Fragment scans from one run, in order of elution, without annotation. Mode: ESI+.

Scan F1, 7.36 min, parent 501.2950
m/z 461.2646  100; 443.2515  19; 341.3026  18; 462.2625  9; 477.2335  5

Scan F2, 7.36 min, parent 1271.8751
m/z 482.3230  100; 483.3271  31; 605.5468  17; 464.3114  17; 787.6134  12; 790.5613  12; 791.5626  10; 341.3064  8; 606.5567  6; 484.3295  5; 184.0724  5; 465.3077  4; 788.6017  4

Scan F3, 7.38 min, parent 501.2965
m/z 461.2653  100; 341.3077  19; 443.2488  16; 462.2693  11; 361.2772  6; 342.3054  6; 495.2326  4; 363.2876  4

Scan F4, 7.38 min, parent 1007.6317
m/z 524.3690  100; 525.3743  35; 482.3207  18; 483.3284  7; 341.3032  6; 526.3746  5

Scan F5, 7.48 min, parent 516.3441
m/z 341.3053  100; 342.3071  26; 155.0062  12; 362.3443  8; 111.1145  7; 98.9820  7; 343.3001  6; 174.9695  6; 209.1954  5; 215.2127  5; 189.0865  5; 231.1724  5; 205.0790  5; 249.0606  4; 344.3253  4; 120.9666  4

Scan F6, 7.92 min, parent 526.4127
m/z 312.2877  100; 341.3038  42; 184.0709  34; 255.2285  18; 123.1140  12; 102.0891  11; 95.0860  10; 342.3081  10; 452.2456  7; 98.9897  7; 120.9679  7; 97.1087  6; 353.3419  6; 103.0926  6; 324.9295  6; 406.2070  6; 133.0261  6; 313.2915  6; 211.2214  6; 225.1074  6; 207.1415  6; 381.2616  6

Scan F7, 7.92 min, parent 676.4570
m/z 184.0732  100; 185.0725  15; 313.2745  10; 676.4501  9; 186.0790  9; 542.3464  7; 138.0650  7; 364.2644  6; 155.0085  6; 535.5114  5; 501.3435  5; 321.2432  5; 235.1333  5; 257.2498  5; 125.0017  5; 147.1149  5; 355.2906  5; 86.0929  5; 209.1377  5; 275.0860  5; 325.2237  5; 207.0675  5

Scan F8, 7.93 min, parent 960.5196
m/z 237.1221  100; 120.0797  43; 238.1232  24; 960.5100  22; 683.3353  16; 955.5396  14; 742.3832  14; 833.4441  11; 685.8583  11; 742.8845  9; 956.0161  9; 879.4445  9; 319.1400  9; 605.2216  9; 384.1925  8; 546.2578  8; 899.9840  8; 913.5223  8; 627.8179  8; 930.8137  8; 890.4995  8; 845.4985  7

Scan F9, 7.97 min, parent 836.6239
m/z 184.0710  100; 577.5139  22; 836.6169  14; 653.5408  13; 652.5388  12; 146.9836  10; 776.5920  10; 81.0714  9; 185.0736  9; 361.2735  9; 656.5717  8; 654.5510  8; 651.5321  8; 652.5986  7; 575.5098  6; 208.0034  6; 655.5701  6; 747.4990  6; 341.3047  6; 363.2894  6; 389.3759  6; 239.2362  5

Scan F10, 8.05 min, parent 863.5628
m/z 603.5314  100; 184.0710  56; 605.5473  46; 604.5292  34; 606.5483  23; 601.5270  21; 163.1420  8; 263.2388  7; 267.2720  7; 184.2128  7; 605.6148  7; 339.1447  6; 367.1442  6; 361.2754  6; 264.2461  6; 265.2535  6; 799.7797  6; 165.1282  6; 207.9915  6; 121.1004  5; 111.1172  5; 165.1639  5

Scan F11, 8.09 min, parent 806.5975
m/z 184.0723  100; 361.2679  12; 605.5504  11; 603.5331  10; 418.3045  6; 623.4972  5; 446.3378  5; 625.5116  5; 146.9817  5; 488.3211  5; 362.2776  5; 313.2011  5; 487.2922  5; 86.0940  4; 387.2853  4; 746.4072  4

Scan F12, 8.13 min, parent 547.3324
m/z 375.1703  100; 319.1106  35; 376.1723  29; 431.2326  22; 509.2833  5; 296.1672  5; 393.1774  5; 263.0400  4

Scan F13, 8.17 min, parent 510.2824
m/z 510.2802  100; 453.2138  50; 454.2191  21; 477.2224  9; 257.2309  5; 131.0831  5; 229.2223  4; 471.2320  4; 351.0575  4; 423.2556  4; 147.1208  4; 139.0729  3; 397.1620  3; 507.3483  3; 291.0220  3; 371.1529  3; 293.1282  3; 123.1259  3; 448.2984  3; 490.3521  3; 499.2244  3; 184.0766  3

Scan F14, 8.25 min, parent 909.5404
m/z 184.0725  100; 283.0194  69; 906.7260  33; 629.5465  16; 907.5370  13; 341.3029  10; 286.9851  10; 905.7173  9; 647.5292  9; 628.5397  9; 651.5236  9; 185.0748  8; 510.2986  7; 345.1823  7; 649.5023  7; 632.5660  6; 262.0436  6; 905.8199  6; 314.1756  6; 629.6033  6; 342.3097  6; 185.1249  6

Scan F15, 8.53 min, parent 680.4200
m/z 184.0725  100; 680.4227  54; 678.4688  9; 185.0764  6; 496.4047  6; 495.4098  4; 134.1183  4

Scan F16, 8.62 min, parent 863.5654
m/z 184.0728  100; 603.5359  66; 605.5525  45; 604.5330  37; 601.5162  18; 387.2908  9; 361.2671  8; 600.5020  8; 185.0701  7; 283.0143  6; 606.5527  5; 607.5552  5; 97.1000  5; 337.2820  5; 505.0583  5; 473.1811  5; 476.3828  5; 798.5163  5; 681.5686  4; 861.6510  4; 157.0988  4; 431.7480  4

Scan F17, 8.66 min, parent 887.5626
m/z 627.5306  100; 629.5479  76; 184.0706  67; 628.5378  49; 341.3048  47; 625.5187  34; 283.0161  23; 630.5458  21; 339.2865  19; 626.5274  16; 203.1806  14; 887.5523  12; 269.2313  10; 631.5734  8; 185.0715  7; 386.2986  7; 361.2709  6; 267.2680  6; 885.7527  5; 583.3220  5; 98.9818  5; 629.6217  5

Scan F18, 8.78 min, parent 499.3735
m/z 236.1263  100; 254.1383  45; 190.1204  34; 218.1194  15; 255.1492  14; 181.1216  13; 107.0478  10; 163.1100  10; 216.1066  10; 208.1302  9; 499.3672  9; 330.1614  8; 206.1137  8; 131.0792  8; 237.1225  8; 191.1009  8; 152.1055  7; 497.5268  6; 86.0931  5; 213.1095  5; 162.1239  5; 362.1251  5

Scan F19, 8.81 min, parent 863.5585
m/z 184.0717  100; 603.5406  51; 605.5441  45; 604.5236  25; 185.0754  19; 602.5235  16; 606.5579  10; 361.2747  9; 137.0991  8; 860.5341  8; 786.4998  7; 601.5074  7; 175.1150  7; 359.2312  7; 316.2133  7; 145.1017  6; 357.1845  6; 385.2391  6; 139.1123  6; 187.0987  6; 271.2431  6; 349.3070  6

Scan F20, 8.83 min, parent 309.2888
m/z 309.2883  100; 153.1097  17; 79.0503  6; 184.1109  6; 283.2508  6; 112.0589  5; 166.1548  5; 236.8705  5; 97.0352  5; 268.2460  5; 111.0544  5; 253.2293  5; 98.0715  4; 141.0015  4; 211.1756  4; 223.1728  4; 267.2344  4

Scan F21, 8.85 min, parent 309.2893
m/z 309.2926  100; 97.0371  14; 85.0387  9; 149.1307  6; 79.0521  6; 111.0665  6; 165.1189  6; 110.1045  6; 181.1302  5; 225.1935  5; 133.0965  5; 96.0795  5; 197.1577  5; 101.0609  4; 211.1821  4; 250.2504  4; 124.0720  4; 142.0783  4

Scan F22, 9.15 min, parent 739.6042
m/z 381.2963  100; 184.0718  48; 382.2998  21

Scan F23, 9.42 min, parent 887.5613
m/z 184.0719  100; 627.5289  23; 629.5518  19; 185.0772  19; 630.5552  12; 628.5435  8; 358.0798  7; 341.3199  7; 885.7554  7; 884.7377  7; 156.0137  6; 283.0126  6; 603.5383  5; 883.7227  5; 203.0506  5; 235.1044  5; 230.1687  5; 305.9727  4; 159.1302  4; 605.5662  4; 571.4188  4; 580.3062  4

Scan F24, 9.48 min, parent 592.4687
m/z 104.1051  100; 184.0724  85; 592.4715  52; 124.9968  13; 105.1086  10; 86.0964  7; 590.4457  4

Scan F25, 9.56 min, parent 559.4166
m/z 177.0869  100; 193.1234  21; 311.2963  20; 281.1723  12; 337.2292  9; 181.1222  9; 222.1843  8; 236.1374  7; 259.0892  7; 201.1225  6; 512.1819  6; 249.1590  6; 310.1914  6; 237.1505  5; 542.4333  5; 385.2541  5; 312.2919  5

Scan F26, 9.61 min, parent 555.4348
m/z 236.1267  100; 181.1200  34; 208.1320  25; 311.2915  16; 254.1380  15; 237.1307  15; 234.1134  11; 121.1005  8; 252.1250  7; 175.0767  7; 253.1260  6; 163.1091  6; 226.1409  6; 147.0775  5; 366.2650  5; 162.1233  5; 312.2987  5; 182.1213  4; 446.2518  4; 150.1258  4; 109.0647  4

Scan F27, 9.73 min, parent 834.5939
m/z 492.4763  100; 264.2668  79; 184.0720  71; 236.2360  43; 493.4767  33; 474.4636  22; 816.5804  19; 265.2702  16; 237.2389  13; 282.2779  10; 361.2740  10; 462.4676  8; 817.5812  8; 475.4745  7; 252.2674  6; 254.2479  6; 494.4839  6; 185.0743  6; 653.5457  5; 146.9798  5; 654.5397  4; 389.3008  4

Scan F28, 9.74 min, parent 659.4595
m/z 659.4559  100; 547.3352  22; 599.4311  20; 600.4320  20; 184.0696  19; 353.2048  18; 269.1484  12; 417.2720  10; 196.0988  9; 334.1381  8; 207.0262  8; 548.3351  8; 223.0931  7; 445.2713  7; 465.3323  7; 395.2123  7; 657.3395  7; 435.2112  6; 394.9054  6; 488.3243  6; 466.3359  6; 333.1429  6

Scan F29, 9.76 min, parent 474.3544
m/z 361.1910  100; 305.1299  60; 249.0679  47; 474.3526  44; 362.1944  24; 250.0696  19; 362.2304  14; 417.2567  12; 306.1358  9; 250.1168  6; 169.0617  6; 101.0474  5; 137.0570  5; 173.0324  5; 101.1149  4; 249.1470  4; 200.9283  4; 109.0975  4; 363.1811  4

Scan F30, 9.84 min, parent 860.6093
m/z 184.0720  100; 518.4905  32; 262.2519  24; 519.4956  15; 842.5926  13; 185.0750  13; 858.7234  9; 500.4805  9; 857.7189  8; 856.7034  8; 280.2611  7; 501.4910  6; 263.2529  5

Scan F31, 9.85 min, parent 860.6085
m/z 184.0720  100; 518.4933  59; 262.2515  52; 519.4944  21; 500.4785  16; 263.2559  10; 185.0729  10; 280.2629  10; 842.5999  10; 501.4846  9; 856.7288  6; 250.2496  5; 857.7083  5; 520.4954  4

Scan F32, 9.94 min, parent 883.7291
m/z 184.0720  100; 880.7137  12; 185.0745  10; 881.6993  4; 879.6993  4

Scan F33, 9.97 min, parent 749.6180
m/z 184.0717  100; 605.5490  17; 361.2734  11; 606.5513  11; 185.0737  9; 746.6062  5

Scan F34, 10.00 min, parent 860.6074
m/z 184.0718  100; 857.7223  13; 262.2503  12; 518.4945  10; 185.0736  9; 856.7103  7; 125.0008  5; 860.6061  5; 858.7235  4

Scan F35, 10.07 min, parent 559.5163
m/z 559.5154  100; 557.4436  17; 184.0746  6; 311.2808  5; 163.1473  5; 312.2791  5; 193.1587  5; 557.3678  5; 339.2888  4; 223.1268  4; 251.1577  4; 400.3332  3; 541.5673  3; 461.3214  3; 229.1628  3; 556.4171  3; 556.5490  3

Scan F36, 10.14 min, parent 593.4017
m/z 593.4018  100; 533.3857  32; 195.0650  29; 213.0734  26; 184.0722  17; 482.2766  12; 480.2785  10; 214.0797  8; 367.1406  8; 357.7238  7; 145.9964  6; 139.0738  6; 479.2570  6; 421.2704  6; 185.0754  6; 294.1386  5; 328.1142  5; 591.3820  5; 481.2833  5; 123.0768  5; 304.1519  5; 534.3870  5

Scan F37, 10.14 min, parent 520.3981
m/z 250.1419  100; 520.3961  28; 296.1498  27; 278.1387  26; 408.2793  20; 191.1034  19; 251.1442  16; 232.1327  13; 184.0716  12; 190.1256  8; 219.1015  8; 192.1077  6; 279.1405  5; 149.0961  5; 409.2872  4; 193.1202  4

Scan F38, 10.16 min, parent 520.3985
m/z 250.1422  100; 520.3980  56; 278.1363  27; 296.1483  23; 191.1050  23; 251.1448  23; 149.0952  21; 190.1206  21; 408.2757  15; 219.0996  9; 232.1329  9; 237.1085  8; 233.1412  8; 236.1242  7; 409.2695  6; 362.2715  6; 184.0696  6; 181.1237  5; 208.1357  5; 222.1136  5; 193.0857  4

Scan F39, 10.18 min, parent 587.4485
m/z 177.0892  100; 193.1198  29; 309.2025  16; 337.2315  15; 178.0937  10; 281.1717  10; 211.0583  7; 441.3172  7; 207.1298  5

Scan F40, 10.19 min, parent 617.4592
m/z 177.0870  100; 193.1175  31; 309.2031  27; 265.1811  17; 337.2373  16; 104.0994  13; 281.1761  12; 374.2092  11; 221.1131  10; 441.3166  8; 310.2336  7; 231.1030  7; 296.1658  7; 345.2134  7; 283.1706  6; 327.2139  6; 221.2221  6; 615.4778  6; 193.1431  5; 425.3354  5; 442.3256  5; 151.1461  5

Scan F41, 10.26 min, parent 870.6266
m/z 184.0716  100; 870.6300  25; 811.5461  10; 813.6038  9; 185.0793  8; 813.5543  8; 809.6255  7; 867.7053  7; 685.5503  6; 688.5732  6; 816.5872  6; 444.2830  6; 796.5652  6; 812.5599  6; 791.5562  5; 619.4162  5; 667.5983  5; 511.1875  5; 691.5819  5; 131.0825  5; 531.4399  5; 735.5496  4

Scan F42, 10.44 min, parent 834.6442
m/z 184.0728  100; 361.2739  23; 185.0759  14; 651.5137  9; 776.5998  9; 777.5848  8; 186.0765  8; 653.5546  8; 362.2691  8; 390.3159  8; 774.5803  8; 775.5649  7; 830.7099  7; 389.3004  7; 474.3756  7; 652.5334  6; 693.6425  6; 86.0941  6; 832.5775  6; 653.5967  6; 105.0695  5; 177.1664  5

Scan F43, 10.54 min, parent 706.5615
m/z 184.0724  100; 339.2895  34; 340.2951  29; 364.2588  10; 185.0752  10; 313.2702  9; 314.2729  8; 341.2884  6; 311.2554  5; 121.0980  5; 391.3040  5; 280.2649  5; 622.0446  4; 562.5311  4; 247.2415  4; 191.1743  4; 494.3336  4

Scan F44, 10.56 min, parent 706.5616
m/z 184.0735  100; 339.2877  35; 340.2923  33; 185.0737  29; 563.5320  16; 279.2663  15; 339.3270  8; 186.1022  8; 266.2896  7; 364.2560  6; 564.5420  6; 151.1356  5; 523.4808  5; 152.0436  5; 280.2625  4; 703.5702  4; 225.2224  4; 706.5631  4; 341.2988  4; 398.2803  4; 177.1620  4

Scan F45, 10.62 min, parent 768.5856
m/z 184.0726  100; 768.5850  11; 709.5126  10; 563.5392  4; 710.5150  4

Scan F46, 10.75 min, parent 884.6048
m/z 884.6027  100; 184.0726  72; 283.0119  6; 104.1086  5; 185.0762  5; 186.0778  5; 183.1355  4; 305.2386  4; 881.7375  4; 124.9980  4; 221.1410  4; 469.3289  3; 882.5463  3; 381.0244  3

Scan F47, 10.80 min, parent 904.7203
m/z 184.0707  100; 185.0729  14; 695.4630  8; 369.1446  7; 902.5963  7; 264.2664  6; 844.6333  6; 786.5776  6; 841.6137  5

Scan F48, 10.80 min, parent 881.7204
m/z 184.0717  100; 878.7100  13; 879.6959  7; 185.0768  6

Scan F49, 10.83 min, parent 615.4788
m/z 177.0871  100; 193.1141  61; 309.2029  25; 337.2318  20; 612.5161  10; 124.9995  10; 469.3402  10; 497.3749  9; 149.0422  9; 235.1145  9; 209.1557  8; 309.2310  8; 470.3423  8; 299.1444  8; 381.2543  7; 178.0903  7; 194.1212  7; 328.2275  7; 179.0793  7; 613.5385  7; 255.1519  7; 111.0781  6

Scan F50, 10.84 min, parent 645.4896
m/z 177.0873  100; 309.1983  36; 337.2341  36; 265.1816  19; 470.3564  15; 409.2849  15; 178.0838  14; 310.2046  13; 111.0788  12; 469.3524  12; 193.1169  11; 191.1733  10; 351.1712  10; 406.2399  9; 266.1724  9; 353.2904  8; 250.1729  8; 283.2802  8; 643.5676  8; 155.0798  7; 338.2401  7; 642.5831  7

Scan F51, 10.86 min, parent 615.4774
m/z 177.0878  100; 193.1184  42; 337.2332  39; 309.2013  27; 497.3794  21; 469.3471  19; 178.0884  14; 470.3532  9; 338.2309  8; 353.2619  5; 194.1203  5; 409.2908  5; 179.1002  4; 327.2238  4

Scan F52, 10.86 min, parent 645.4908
m/z 177.0877  100; 193.1189  37; 265.1720  26; 309.2008  19; 337.2352  19; 397.2944  16; 178.0865  15; 409.2873  8; 470.3597  8; 249.1412  7; 469.3433  7; 283.2090  6; 406.2143  6; 325.2372  6; 378.2206  5; 490.3407  5; 286.1801  5; 338.2331  4; 207.1348  4

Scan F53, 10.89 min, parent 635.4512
m/z 635.4468  100; 633.4279  39; 268.3010  18; 633.4847  13; 269.3030  12; 521.3010  9; 161.0908  8; 449.3116  8; 270.2636  8; 251.2761  7; 449.2561  7; 523.3156  6; 616.6433  6; 151.0770  6; 266.2839  6; 141.1649  5; 282.2702  5; 490.3047  5; 184.0725  5; 249.1033  5; 463.3235  5

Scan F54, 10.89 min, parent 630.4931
m/z 241.0717  100; 195.0629  45; 197.0784  30; 239.0510  29; 223.0580  17; 268.3029  16; 297.1263  12; 177.0510  11; 151.0730  10; 259.0979  10; 242.0731  9; 222.0464  9; 521.3004  9; 240.0560  9; 169.0854  8; 149.0578  8; 221.0415  8; 193.0537  8; 266.2862  7; 280.2819  7; 180.0373  7; 125.0972  6

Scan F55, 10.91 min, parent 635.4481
m/z 635.4454  100; 268.2985  41; 633.4372  26; 523.3189  22; 286.3052  13; 616.6373  12; 243.0768  11; 521.3176  11; 181.0781  8; 266.2718  8; 209.2196  6; 211.0942  6; 169.1935  6; 349.3368  5; 198.1498  5; 245.3047  5; 411.2152  5; 473.3347  5; 250.2477  5; 632.3474  5; 429.3815  5

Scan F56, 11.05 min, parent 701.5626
m/z 184.0729  100; 264.2678  89; 337.2719  29; 339.2875  26; 265.2715  15; 520.5070  12; 682.5583  11; 282.2771  10; 521.5119  9; 252.2663  8; 279.2694  7; 502.4989  7; 364.2631  6; 185.0729  6

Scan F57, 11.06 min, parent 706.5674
m/z 184.0736  100; 339.2913  52; 340.2915  47; 364.2610  22; 266.2801  20; 265.2687  20; 185.0717  18; 365.2649  14; 562.5319  12; 267.2654  11; 85.0211  10; 127.0334  9; 187.0847  9; 341.2885  8; 307.2495  8; 342.2943  8; 246.1530  8; 184.1448  7; 319.2150  7; 523.5184  7; 136.1180  7; 217.0765  7

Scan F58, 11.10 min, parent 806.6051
m/z 184.0729  100; 749.5138  68; 146.9799  52; 625.5173  52; 626.5255  29; 603.5315  24; 751.5258  19; 750.5201  18; 361.2709  17; 185.0758  12; 203.1778  12; 389.3107  10; 504.3377  10; 627.5366  10; 605.5479  10; 362.2816  9; 86.0946  9; 135.1138  8; 628.5310  8; 337.2693  7; 803.6837  7; 606.5379  7

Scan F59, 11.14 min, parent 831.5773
m/z 184.0723  100; 831.5833  20; 185.0793  15; 828.6767  6; 829.6825  6; 829.5636  5; 649.5129  5; 361.2687  5; 164.0073  5; 828.5466  5; 651.5272  4; 787.5635  4

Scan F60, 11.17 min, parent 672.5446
m/z 184.0724  100; 669.5848  15; 213.0745  14; 209.1130  9; 562.4070  8; 670.5358  8; 497.3324  8; 614.5516  8; 185.0812  7; 121.0980  7; 257.1293  7; 284.2705  6; 600.5377  6; 282.2838  6; 209.0787  6; 195.0612  6; 670.4572  6; 473.2314  5

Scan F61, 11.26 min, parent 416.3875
m/z 416.3891  100; 150.0898  18; 151.0954  11; 122.0909  2; 79.0610  2; 129.0715  2; 152.1093  1; 166.1128  1; 178.1223  1; 195.1069  1; 150.1433  1; 168.1064  1; 221.2291  1; 138.0918  1; 371.2355  1; 165.1119  1; 305.2762  1; 297.1346  1; 179.0632  1

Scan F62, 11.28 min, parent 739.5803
m/z 184.0717  100; 737.4766  98; 308.1498  53; 683.5056  17; 185.0754  14; 537.5243  10; 736.5744  8; 186.0772  6; 684.5073  6; 146.9809  6; 309.1495  5; 290.1365  4

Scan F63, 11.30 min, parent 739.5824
m/z 184.0726  100; 737.4743  94; 308.1470  36; 185.0762  25; 683.4998  21; 290.1367  9; 309.1532  9; 186.0795  8; 537.5170  6; 736.5668  6; 684.5041  5; 559.5012  5; 361.2767  4; 234.1492  4

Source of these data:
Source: Homo sapiens
Instrument: maXis
Run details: method: Bruker maXis Impact II, C18 reversed-phase LC-MS/MS; material: sputum; extract: ethyl acetate and methanol; clinical group: cystic fibrosis
Dataset: Longitudinal CF Sputum Samples
MassIVE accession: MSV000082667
